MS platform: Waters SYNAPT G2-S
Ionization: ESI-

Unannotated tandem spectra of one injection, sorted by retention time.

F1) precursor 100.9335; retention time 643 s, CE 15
m=83.9298 h=667
m=100.9321 h=999

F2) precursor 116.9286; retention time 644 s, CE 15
m=64.5185 h=178
m=94.4592 h=354
m=99.9240 h=999
m=100.3335 h=331
m=100.9240 h=392
m=101.5940 h=178
m=116.9274 h=511

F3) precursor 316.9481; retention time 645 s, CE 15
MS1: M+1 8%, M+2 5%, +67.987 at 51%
m=83.0248 h=192
m=112.9855 h=999
m=158.8609 h=151
m=214.0468 h=182
m=228.1252 h=444
m=233.0797 h=202
m=261.0365 h=151
m=261.1457 h=192

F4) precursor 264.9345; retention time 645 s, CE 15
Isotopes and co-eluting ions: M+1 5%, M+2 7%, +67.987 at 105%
m=96.9598 h=769
m=112.9874 h=672
m=113.0385 h=495
m=116.9274 h=269
m=118.0412 h=634
m=136.0021 h=865
m=195.0421 h=461
m=195.0668 h=711
m=197.0847 h=308
m=219.1366 h=999
m=227.1240 h=576

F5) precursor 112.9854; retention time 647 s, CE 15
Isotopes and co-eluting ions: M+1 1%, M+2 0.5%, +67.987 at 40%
m=99.9270 h=999

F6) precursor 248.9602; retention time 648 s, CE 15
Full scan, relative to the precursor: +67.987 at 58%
m=95.0154 h=528
m=96.9614 h=298
m=99.9296 h=283
m=137.0258 h=581
m=173.0274 h=377
m=205.1255 h=283
m=207.0687 h=283
m=219.0655 h=434
m=234.0662 h=999
m=236.9612 h=358

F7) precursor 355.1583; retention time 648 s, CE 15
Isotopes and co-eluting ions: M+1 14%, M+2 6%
m=96.9602 h=120
m=99.9246 h=321
m=100.9349 h=321
m=101.9362 h=321
m=116.9288 h=309
m=117.9286 h=94
m=130.0151 h=88
m=138.9998 h=94
m=168.9989 h=101
m=186.9336 h=302
m=187.2222 h=290
m=192.0312 h=113
m=219.8677 h=302
m=285.2607 h=271
m=294.1613 h=120
m=295.1556 h=94
m=302.8211 h=101
m=311.1683 h=328
m=311.9343 h=296
m=319.0169 h=94
m=319.1417 h=120
m=351.1829 h=265
m=355.1584 h=999

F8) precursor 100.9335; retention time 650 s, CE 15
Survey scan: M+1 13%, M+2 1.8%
m=85.9161 h=361
m=89.0197 h=250
m=97.1216 h=513
m=100.9321 h=999

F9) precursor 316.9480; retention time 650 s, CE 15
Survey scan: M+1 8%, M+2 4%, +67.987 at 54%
m=112.9934 h=893
m=123.0075 h=574
m=176.0683 h=298
m=217.0849 h=383
m=225.1482 h=531
m=227.0576 h=574
m=247.0734 h=361
m=251.1254 h=701
m=276.2346 h=999
m=289.1439 h=383

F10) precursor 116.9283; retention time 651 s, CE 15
m=62.0437 h=194
m=92.0293 h=332
m=99.9231 h=502
m=99.9257 h=999
m=101.9229 h=332

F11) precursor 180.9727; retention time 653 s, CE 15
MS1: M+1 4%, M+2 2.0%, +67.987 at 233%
m=107.0694 h=742
m=119.3918 h=482
m=153.6934 h=999

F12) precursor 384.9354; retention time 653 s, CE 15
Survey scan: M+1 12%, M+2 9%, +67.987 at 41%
m=112.9840 h=339
m=112.9898 h=811
m=116.9296 h=999
m=117.9296 h=339
m=148.0409 h=490
m=148.9817 h=396
m=181.0136 h=698
m=213.0542 h=377
m=277.9080 h=396
m=283.2654 h=471
m=297.7289 h=528

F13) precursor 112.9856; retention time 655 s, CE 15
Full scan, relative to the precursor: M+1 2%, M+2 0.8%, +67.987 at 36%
m=52.0070 h=789
m=53.9498 h=868
m=81.0666 h=500
m=99.9252 h=999
m=108.1383 h=394

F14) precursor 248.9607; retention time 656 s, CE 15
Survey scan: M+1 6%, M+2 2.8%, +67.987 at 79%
m=65.9122 h=206
m=99.9287 h=222
m=100.0943 h=333
m=109.9355 h=999
m=121.0307 h=810
m=176.1483 h=233
m=183.0655 h=266

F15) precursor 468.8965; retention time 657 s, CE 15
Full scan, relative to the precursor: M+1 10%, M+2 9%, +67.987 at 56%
m=112.9861 h=999
m=114.9972 h=228
m=122.9750 h=314
m=153.0147 h=232
m=157.0364 h=441
m=167.0287 h=356
m=167.0333 h=516
m=178.9615 h=546
m=179.9991 h=407
m=216.9739 h=337
m=222.8399 h=488
m=224.0719 h=221
m=235.8389 h=174
m=250.9562 h=221
m=251.1318 h=383
m=255.0242 h=209
m=267.0723 h=174
m=271.0637 h=186
m=283.2599 h=267
m=291.9810 h=232
m=357.0987 h=174
m=390.9852 h=209
m=431.0296 h=163

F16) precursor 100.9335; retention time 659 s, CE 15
m=83.9315 h=999

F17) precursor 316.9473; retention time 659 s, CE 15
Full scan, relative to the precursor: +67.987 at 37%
m=102.9488 h=320
m=112.9863 h=999
m=213.0249 h=339
m=214.9691 h=811
m=221.7797 h=358
m=233.1231 h=547
m=252.0654 h=471
m=273.0330 h=283
m=273.9264 h=641

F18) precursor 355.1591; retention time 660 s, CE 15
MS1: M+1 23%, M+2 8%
m=65.0559 h=94
m=83.9302 h=94
m=84.9403 h=162
m=99.9245 h=308
m=100.9341 h=119
m=116.9288 h=999
m=117.9287 h=195
m=173.0111 h=151
m=221.0054 h=94
m=222.9586 h=377
m=225.1632 h=88
m=234.0544 h=151
m=245.9229 h=113
m=246.0602 h=201
m=260.0517 h=132
m=286.9703 h=365
m=294.1629 h=264
m=311.1573 h=145
m=355.1625 h=910

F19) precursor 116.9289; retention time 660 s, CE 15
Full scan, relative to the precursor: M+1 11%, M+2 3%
m=99.9241 h=495
m=99.9288 h=509
m=116.9281 h=999

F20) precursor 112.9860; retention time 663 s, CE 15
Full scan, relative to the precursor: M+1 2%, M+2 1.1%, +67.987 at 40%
m=89.1411 h=277
m=97.8303 h=205
m=99.9239 h=999

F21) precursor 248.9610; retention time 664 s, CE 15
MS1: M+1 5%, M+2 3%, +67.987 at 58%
m=112.9858 h=740
m=112.9987 h=629
m=149.0261 h=629
m=183.0909 h=629
m=221.0376 h=999

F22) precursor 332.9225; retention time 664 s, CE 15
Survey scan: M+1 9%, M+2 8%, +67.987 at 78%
m=85.0656 h=145
m=95.0247 h=124
m=96.9603 h=228
m=106.0302 h=357
m=123.0093 h=145
m=149.0240 h=108
m=184.9170 h=95
m=185.0488 h=158
m=197.0381 h=112
m=207.0625 h=79
m=211.0405 h=79
m=211.0768 h=315
m=216.9710 h=82
m=224.0504 h=112
m=252.1351 h=162
m=253.0514 h=999
m=254.0532 h=357
m=283.3160 h=104
m=294.1360 h=58
m=312.2230 h=120
m=314.8374 h=112

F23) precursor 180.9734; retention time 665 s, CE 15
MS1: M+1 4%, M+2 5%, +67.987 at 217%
m=125.8306 h=710
m=154.0266 h=999
m=168.0234 h=552

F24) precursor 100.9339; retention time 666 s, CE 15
m=65.0559 h=826
m=76.0192 h=731
m=81.9140 h=365
m=84.9210 h=999
m=99.0653 h=584
m=100.9346 h=926

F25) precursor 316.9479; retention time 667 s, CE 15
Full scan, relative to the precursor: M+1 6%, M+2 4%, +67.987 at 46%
m=112.9853 h=999
m=115.0396 h=208
m=157.1543 h=158
m=175.0455 h=191
m=218.9836 h=375
m=239.0353 h=241
m=250.0725 h=200
m=251.1020 h=191
m=252.1342 h=183
m=271.2306 h=117
m=279.1629 h=333

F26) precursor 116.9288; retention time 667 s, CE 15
m=99.9235 h=999

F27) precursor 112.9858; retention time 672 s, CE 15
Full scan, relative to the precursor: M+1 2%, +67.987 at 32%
m=99.9239 h=999

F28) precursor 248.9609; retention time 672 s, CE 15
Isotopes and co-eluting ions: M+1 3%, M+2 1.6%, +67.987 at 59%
m=62.0188 h=799
m=99.9247 h=599
m=121.0291 h=514
m=138.0689 h=685
m=147.0291 h=657
m=168.1067 h=942
m=169.0116 h=428
m=174.0600 h=942
m=180.0363 h=999
m=194.0578 h=428
m=201.9697 h=799
m=207.9370 h=657
m=209.8480 h=657
m=216.2767 h=428
m=233.9624 h=828

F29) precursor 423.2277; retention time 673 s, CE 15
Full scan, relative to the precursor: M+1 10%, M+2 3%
m=80.9657 h=507
m=81.0648 h=117
m=82.9612 h=197
m=83.0361 h=96
m=102.9579 h=80
m=138.9100 h=101
m=146.0365 h=336
m=175.9108 h=155
m=186.9319 h=176
m=197.1212 h=96
m=205.0322 h=155
m=205.9906 h=133
m=206.8939 h=80
m=211.0844 h=149
m=227.1308 h=384
m=228.1141 h=117
m=228.9474 h=261
m=254.8084 h=154
m=279.0382 h=101
m=280.0207 h=91
m=300.9795 h=80
m=324.7247 h=149
m=355.1592 h=272
m=380.1210 h=85
m=385.2222 h=80
m=409.0221 h=123
m=412.3693 h=192
m=423.2265 h=999

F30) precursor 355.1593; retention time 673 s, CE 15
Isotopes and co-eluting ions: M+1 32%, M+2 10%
m=84.9403 h=325
m=85.9348 h=273
m=99.9251 h=122
m=100.9325 h=255
m=116.9276 h=987
m=128.9576 h=93
m=134.8951 h=87
m=138.0183 h=302
m=180.9954 h=110
m=206.8964 h=145
m=213.9824 h=99
m=219.9958 h=168
m=253.1196 h=93
m=283.1778 h=174
m=290.0678 h=180
m=293.1605 h=116
m=294.1588 h=93
m=294.7015 h=110
m=310.0301 h=116
m=311.1673 h=284
m=355.1585 h=999
